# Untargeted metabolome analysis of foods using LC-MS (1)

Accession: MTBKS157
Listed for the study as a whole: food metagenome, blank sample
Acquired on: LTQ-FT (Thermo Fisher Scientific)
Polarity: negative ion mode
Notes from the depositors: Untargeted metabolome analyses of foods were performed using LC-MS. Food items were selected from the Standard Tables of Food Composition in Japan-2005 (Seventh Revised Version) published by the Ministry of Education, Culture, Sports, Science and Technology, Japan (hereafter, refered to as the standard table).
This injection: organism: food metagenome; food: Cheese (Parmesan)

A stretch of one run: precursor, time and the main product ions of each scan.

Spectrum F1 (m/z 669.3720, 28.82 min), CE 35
242.150; 1000
298.239; 871
652.495; 291
315.313; 234
353.255; 194
651.464; 180
426.275; 115
281.218; 112
540.459; 94
299.298; 85
198.031; 83
452.323; 75
443.323; 72
378.370; 61

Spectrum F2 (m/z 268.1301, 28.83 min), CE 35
188.141; 1000
250.119; 805
207.076; 620
224.250; 583
154.063; 562
110.001; 192
179.142; 162
131.135; 141
170.099; 107
222.102; 42
182.111; 31
232.229; 25

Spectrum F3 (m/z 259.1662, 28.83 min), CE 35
241.082; 1000
215.155; 607
145.011; 314
128.010; 54
130.056; 49
85.010; 39
197.184; 37
129.005; 36

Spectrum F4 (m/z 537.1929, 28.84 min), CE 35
436.221; 1000
219.931; 55
518.511; 51
334.026; 50
345.114; 46
418.281; 44
183.990; 36
446.793; 35
519.350; 33
268.211; 29
376.256; 27
493.155; 22

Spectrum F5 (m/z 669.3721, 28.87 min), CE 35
242.138; 1000
298.307; 498
315.340; 368
651.506; 240
353.078; 182
426.305; 180
281.222; 135
540.505; 116
452.455; 94
370.299; 94
444.247; 80
605.560; 78
652.337; 61
425.392; 52

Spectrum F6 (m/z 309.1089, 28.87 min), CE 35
291.139; 1000
127.940; 806
163.022; 207
265.162; 146
119.030; 37
145.069; 32
247.148; 31
127.104; 26
216.961; 21
248.156; 21

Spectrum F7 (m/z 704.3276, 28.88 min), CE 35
686.318; 1000
338.284; 134
347.258; 104
466.318; 77
484.226; 76
660.514; 48
640.441; 42
558.028; 30
668.458; 27
397.793; 24

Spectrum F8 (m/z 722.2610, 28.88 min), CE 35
519.367; 1000
680.377; 514
537.169; 189
706.673; 183
495.313; 155
662.095; 147
436.198; 144
369.073; 141
575.537; 135
501.366; 129
650.204; 112
461.476; 112
632.307; 111
477.396; 95

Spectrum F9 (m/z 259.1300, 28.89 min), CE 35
241.182; 1000
215.208; 647
145.103; 418
127.951; 73
84.974; 64
128.992; 55
130.036; 38
197.149; 33

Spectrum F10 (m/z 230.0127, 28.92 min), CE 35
185.949; 1000
142.017; 737
113.961; 49
95.989; 24

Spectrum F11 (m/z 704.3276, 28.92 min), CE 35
686.330; 1000
338.351; 143
484.261; 129
466.268; 100
347.256; 83
668.328; 43
660.377; 42
558.454; 29
356.416; 22

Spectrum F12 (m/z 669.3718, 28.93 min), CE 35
242.245; 1000
298.274; 581
315.383; 263
353.304; 236
540.359; 204
426.372; 146
370.315; 145
651.565; 112
652.411; 83
452.242; 75
625.341; 75
444.353; 68
224.203; 67
299.272; 65

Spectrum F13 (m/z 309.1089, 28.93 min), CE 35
291.127; 1000
127.987; 926
163.012; 174
265.157; 110
119.069; 64
248.079; 26
292.170; 23
221.061; 22
184.965; 22
229.798; 21

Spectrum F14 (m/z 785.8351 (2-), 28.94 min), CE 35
640.463; 1000
1281.500; 802
990.487; 204
763.776; 156
290.044; 138
1085.502; 44
1282.117; 35
749.363; 29
755.123; 25
1536.401; 24

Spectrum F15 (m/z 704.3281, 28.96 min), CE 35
686.434; 1000
338.297; 169
484.324; 114
466.352; 112
347.268; 90
668.275; 55
660.474; 30

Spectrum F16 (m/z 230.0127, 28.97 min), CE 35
186.067; 1000
141.969; 726
113.967; 41

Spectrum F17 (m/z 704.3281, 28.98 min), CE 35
686.394; 1000
687.384; 335
484.383; 152
338.262; 145
466.256; 117
347.169; 57
356.211; 46
668.329; 43
660.520; 35
467.322; 31
485.430; 23
339.155; 21

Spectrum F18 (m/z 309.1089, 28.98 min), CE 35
291.093; 1000
127.937; 835
163.015; 151
265.076; 96
119.044; 66
248.046; 33
292.014; 32
247.045; 22

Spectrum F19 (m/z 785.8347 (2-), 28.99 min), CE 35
640.385; 1000
1281.600; 836
290.155; 168
763.941; 149
990.540; 119
755.897; 107
1085.473; 58
767.594; 50
537.199; 43
755.222; 39
558.348; 34
528.255; 30
768.597; 26
741.223; 24

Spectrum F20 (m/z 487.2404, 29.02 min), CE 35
469.355; 1000
358.252; 584
340.334; 388
468.547; 220

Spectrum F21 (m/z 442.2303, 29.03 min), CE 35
209.083; 1000
248.155; 714
296.175; 666
242.026; 661
424.221; 402
412.390; 292
266.269; 235
224.114; 214
394.356; 114
368.300; 106
206.114; 74
278.175; 49
198.161; 37
330.262; 36

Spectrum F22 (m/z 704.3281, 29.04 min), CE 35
686.373; 1000
687.469; 344
338.296; 140
466.292; 119
347.249; 96
484.401; 91
660.410; 64
668.308; 54
467.328; 35
356.295; 34
348.307; 27
339.350; 23
669.318; 21
485.245; 21

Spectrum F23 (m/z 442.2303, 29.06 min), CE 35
209.109; 1000
248.158; 848
242.173; 707
296.240; 651
424.267; 469
266.104; 436
412.350; 346
224.106; 195
394.241; 148
278.167; 114
368.377; 112
206.070; 55
406.255; 44
330.261; 41

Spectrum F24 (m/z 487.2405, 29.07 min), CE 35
469.363; 1000
358.224; 590
340.318; 323
468.467; 85

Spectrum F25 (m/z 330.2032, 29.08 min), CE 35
300.293; 1000
243.216; 195
268.282; 102
286.170; 53
312.208; 46
103.965; 42

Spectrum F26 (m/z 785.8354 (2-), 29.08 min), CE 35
1281.555; 1000
640.429; 814
290.216; 187
764.064; 120
653.263; 109
990.506; 64
767.419; 50
749.652; 44
525.575; 42
559.232; 29
618.401; 29
777.181; 27
741.294; 26
755.184; 22

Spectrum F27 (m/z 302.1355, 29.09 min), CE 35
187.115; 1000
284.176; 515
131.008; 112
95.956; 106
113.942; 77
169.159; 70
258.074; 65
256.055; 32
113.089; 23

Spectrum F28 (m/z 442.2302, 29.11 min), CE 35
209.101; 1000
248.149; 861
296.143; 683
242.087; 680
424.343; 458
412.319; 451
266.162; 343
224.070; 170
394.374; 144
368.264; 96
278.200; 73
206.174; 60
406.318; 41
198.229; 39

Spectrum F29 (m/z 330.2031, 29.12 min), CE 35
300.218; 1000
243.269; 226
268.241; 93
312.216; 37
286.240; 35
103.975; 29
225.230; 27

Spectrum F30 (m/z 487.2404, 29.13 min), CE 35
469.246; 1000
358.245; 514
340.327; 263

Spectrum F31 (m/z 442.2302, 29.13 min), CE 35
209.148; 1000
248.150; 955
242.134; 807
296.172; 693
424.304; 617
266.099; 446
412.306; 276
224.146; 234
425.390; 211
297.225; 182
394.306; 176
249.265; 165
210.198; 146
278.109; 110

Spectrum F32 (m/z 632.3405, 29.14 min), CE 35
290.159; 1000
614.367; 384
242.186; 198
246.121; 108
224.203; 99
588.553; 63
615.443; 57
273.139; 53
597.015; 51
571.497; 39
389.365; 38
406.254; 38
570.472; 36
469.444; 27

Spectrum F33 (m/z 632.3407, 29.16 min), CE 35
290.143; 1000
614.428; 292
242.084; 219
224.105; 104
571.448; 86
588.499; 58
246.266; 57
615.474; 36
469.310; 32
389.323; 31
273.264; 30
486.313; 28
179.036; 23
229.175; 23

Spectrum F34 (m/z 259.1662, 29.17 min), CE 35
215.130; 1000
145.049; 793
241.106; 544
84.904; 98
129.111; 88
197.191; 45
213.231; 26
173.100; 26
128.081; 25
130.115; 22

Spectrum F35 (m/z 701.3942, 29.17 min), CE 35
657.470; 1000
639.414; 212
542.435; 82
512.466; 57
683.476; 41
609.435; 34

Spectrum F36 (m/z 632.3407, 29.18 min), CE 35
290.168; 1000
614.441; 265
291.258; 223
242.125; 196
615.432; 145
224.164; 94
571.595; 68
588.531; 59
246.244; 55
273.237; 48
589.532; 36
243.162; 32
469.389; 30
389.311; 28

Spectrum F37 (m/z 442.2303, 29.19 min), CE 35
209.126; 1000
248.187; 913
296.161; 760
242.138; 724
424.307; 600
266.036; 449
412.301; 343
425.262; 214
224.111; 206
394.265; 167
413.360; 131
249.241; 126
210.194; 123
243.170; 106

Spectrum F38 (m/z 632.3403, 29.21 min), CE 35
290.241; 1000
614.456; 297
242.175; 217
588.364; 79
571.578; 78
224.147; 77
246.225; 76
273.173; 45
389.169; 42
486.229; 39
469.345; 38
206.006; 37
615.541; 29
229.169; 29

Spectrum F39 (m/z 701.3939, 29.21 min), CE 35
657.453; 1000
639.416; 190
542.358; 90
512.472; 73
683.453; 41
609.466; 31

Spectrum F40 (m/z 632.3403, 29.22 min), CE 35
290.204; 1000
614.382; 302
242.122; 190
291.178; 170
615.410; 153
224.077; 76
246.261; 72
571.476; 65
588.457; 49
273.164; 45
206.100; 40
589.434; 29
389.248; 29
572.500; 28

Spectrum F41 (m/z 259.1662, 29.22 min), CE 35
215.177; 1000
145.061; 742
241.082; 513
129.122; 90
84.980; 88
197.174; 37
130.100; 37
128.034; 29
173.056; 25
213.195; 20

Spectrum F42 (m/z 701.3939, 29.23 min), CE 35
657.476; 1000
658.441; 343
639.476; 202
542.453; 85
640.473; 81
512.454; 55
683.421; 43
609.474; 31
543.515; 29
684.406; 28

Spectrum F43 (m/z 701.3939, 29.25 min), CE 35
657.486; 1000
639.419; 201
542.398; 87
512.469; 73
683.447; 45
609.465; 31

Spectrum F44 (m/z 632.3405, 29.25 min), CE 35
290.195; 1000
614.378; 306
242.158; 193
291.260; 147
615.427; 131
224.189; 90
246.180; 63
571.412; 57
588.511; 48
273.093; 46
389.295; 36
206.155; 33
486.353; 33
243.184; 28

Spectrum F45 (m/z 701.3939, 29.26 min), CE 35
657.479; 1000
658.454; 381
639.434; 213
640.428; 87
542.421; 76
512.471; 51
683.464; 44
609.466; 37
543.479; 32
684.398; 28
513.543; 22

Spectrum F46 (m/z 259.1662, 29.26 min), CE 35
215.266; 1000
145.125; 718
241.133; 528
129.018; 88
84.930; 81
197.204; 48
213.112; 27
127.979; 26
130.053; 22

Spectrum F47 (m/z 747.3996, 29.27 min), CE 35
657.466; 1000
656.120; 141
613.794; 120
411.409; 107
679.328; 93
614.511; 88
730.485; 82
533.077; 69
711.549; 64
685.705; 59
567.135; 57
516.877; 47
227.146; 40
650.927; 38

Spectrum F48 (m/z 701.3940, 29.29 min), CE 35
657.480; 1000
658.427; 343
639.474; 220
542.445; 89
640.445; 83
512.436; 54
683.406; 43
609.472; 32
543.551; 26
513.558; 25
684.408; 24

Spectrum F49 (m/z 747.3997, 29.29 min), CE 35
657.510; 1000
730.067; 205
711.382; 139
656.570; 115
467.553; 112
443.387; 82
487.216; 81
738.277; 67
364.324; 60
393.443; 47
266.271; 40
731.695; 40
631.478; 39
488.664; 30

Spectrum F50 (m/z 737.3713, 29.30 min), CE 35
701.555; 1000
702.630; 27

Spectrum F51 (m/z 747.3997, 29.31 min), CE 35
702.045; 1000
583.524; 856
528.397; 821
657.230; 632
511.255; 586
656.424; 543
658.495; 541
712.417; 379
549.546; 361
725.819; 275
705.679; 273
472.393; 266
676.640; 251
416.857; 241

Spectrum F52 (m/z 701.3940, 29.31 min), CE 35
658.484; 1000
659.452; 302
640.476; 215
657.706; 124
543.500; 80
641.417; 74
684.365; 67
513.483; 42
685.422; 41
639.642; 36
610.458; 35
544.478; 27
542.379; 22

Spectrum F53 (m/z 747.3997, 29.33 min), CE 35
657.400; 1000
729.195; 615
731.565; 262
364.419; 216
618.638; 209
487.368; 196
581.702; 195
656.373; 177
499.521; 149
475.115; 95
495.520; 94
548.289; 68
628.411; 64
684.458; 63

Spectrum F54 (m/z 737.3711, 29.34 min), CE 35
701.452; 1000
289.233; 50
691.531; 49

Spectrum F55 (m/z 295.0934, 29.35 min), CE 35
277.155; 1000
180.059; 392
95.924; 112
113.996; 46
251.234; 23

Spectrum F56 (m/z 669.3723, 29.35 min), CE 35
242.184; 1000
298.208; 607
315.229; 250
353.195; 180
426.240; 176
651.351; 124
652.558; 117
370.354; 96
483.532; 81
281.156; 75
443.366; 71
540.318; 66
452.387; 52
299.185; 51

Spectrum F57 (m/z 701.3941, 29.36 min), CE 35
658.357; 1000
659.497; 296
640.436; 188
641.386; 86
543.436; 71
684.329; 68
513.413; 36
685.363; 26
639.642; 22

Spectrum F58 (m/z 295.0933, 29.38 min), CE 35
277.187; 1000
179.992; 384
95.925; 104
113.981; 40

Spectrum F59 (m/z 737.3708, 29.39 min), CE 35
701.451; 1000
691.588; 75
719.191; 51
513.291; 44
677.755; 26
289.307; 25
534.199; 23
433.235; 23

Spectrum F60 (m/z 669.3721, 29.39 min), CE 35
298.260; 1000
242.161; 896
315.184; 425
353.257; 206
426.236; 189
370.321; 186
652.527; 130
452.349; 106
651.727; 103
540.581; 98
281.305; 93
198.244; 86
254.135; 63
596.896; 48
